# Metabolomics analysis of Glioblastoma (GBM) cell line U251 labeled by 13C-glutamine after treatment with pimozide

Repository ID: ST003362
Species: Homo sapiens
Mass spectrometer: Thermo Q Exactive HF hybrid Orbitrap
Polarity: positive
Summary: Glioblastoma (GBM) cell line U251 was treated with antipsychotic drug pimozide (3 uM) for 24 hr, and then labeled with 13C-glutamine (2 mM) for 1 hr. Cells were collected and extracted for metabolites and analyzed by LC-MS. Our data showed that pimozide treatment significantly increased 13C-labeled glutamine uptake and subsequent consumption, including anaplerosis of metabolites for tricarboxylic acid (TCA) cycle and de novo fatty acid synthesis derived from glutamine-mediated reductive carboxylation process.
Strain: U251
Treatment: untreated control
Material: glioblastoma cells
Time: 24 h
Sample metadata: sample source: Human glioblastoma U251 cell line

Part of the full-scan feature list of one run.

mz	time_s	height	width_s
146.044	94	2.5e5	1
362.984	94	2.3e5	4
306.129	95	9.7e5	1
311.146	95	4.4e5	1
320.108	95	4.4e5	1
232.129	95	2.6e5	1
259.113	95	1.7e5	4
167.081	95	1.5e5	1
128.034	95	1.4e5	1
182.056	95	9.3e5	1
328.110	95	2.4e5	1
202.070	95	1.8e5	2
157.083	95	8.5e5	2
473.118	95	3.5e5	1
378.113	95	3.9e5	1
164.930	95	3.6e5	4
251.185	95	3.3e5	6
196.057	95	2.2e5	5
61.040	95	2.2e5	5
104.070	95	2.1e5	6
141.091	95	1.5e5	4
135.101	95	9.6e5	3
99.055	95	2.0e5	4
278.247	95	1.5e5	2
82.945	96	6.5e5	6
241.079	96	5.9e5	1
86.060	96	3.4e5	5
171.062	96	1.9e5	2
263.061	96	1.8e5	1
97.039	96	2.0e5	4
116.107	96	1.7e5	2
358.226	96	1.5e5	2
333.176	96	4.2e5	1
212.139	96	3.2e5	1
278.693	96	2.3e5	2
236.110	96	1.7e5	2
165.113	96	7.3e5	2
254.124	96	5.8e5	1
363.186	96	3.5e5	1
254.137	96	2.2e5	2
271.090	96	1.9e5	1
203.113	96	1.9e5	1
250.085	96	1.4e5	1
249.108	96	8.6e5	1
532.187	96	4.4e5	1
523.998	96	3.7e5	3
88.075	96	2.8e5	4
88.039	96	2.5e5	2
176.103	96	2.0e5	1
251.980	96	1.5e5	1
545.980	96	1.5e5	3
170.117	97	9.5e5	1
292.134	97	4.4e5	1
232.154	97	2.5e5	2
307.940	97	1.6e5	1
170.042	97	1.1e6	1
96.044	97	1.1e6	1
249.983	97	5.3e5	1
207.998	97	3.6e5	1
169.085	97	2.0e5	5
339.076	97	1.9e5	1
156.070	97	8.0e5	1
175.053	97	2.0e5	2
139.045	97	1.9e5	1
140.053	97	5.6e5	1
178.107	97	5.1e5	2
200.089	97	4.7e5	1
80.049	97	4.0e5	5
217.118	97	3.6e5	1
293.141	97	2.6e5	1
560.077	97	2.0e5	2
77.409	97	1.6e5	1
99.026	97	1.4e5	1
606.084	97	4.9e5	1
83.060	97	4.0e5	1
257.978	97	3.6e5	1
94.065	97	3.4e5	3
216.632	97	2.7e5	1
628.063	97	2.5e5	1
250.093	97	2.5e5	1
110.071	97	2.3e5	1
196.009	97	2.2e5	1
190.993	97	1.5e5	1
102.091	97	5.9e5	6
129.102	97	5.3e5	1
273.090	97	3.1e5	1
87.044	97	3.0e5	1
143.081	97	2.7e5	1
251.100	97	2.1e5	0
299.084	97	7.2e5	1
216.030	97	3.0e5	0
211.068	98	9.0e5	2
260.196	98	3.7e5	1
392.129	98	3.7e5	1
287.135	98	9.2e5	1
198.037	98	7.1e5	1
205.081	98	2.9e5	1
372.543	98	1.0e6	1
250.129	98	9.9e5	1
263.087	98	9.9e5	1
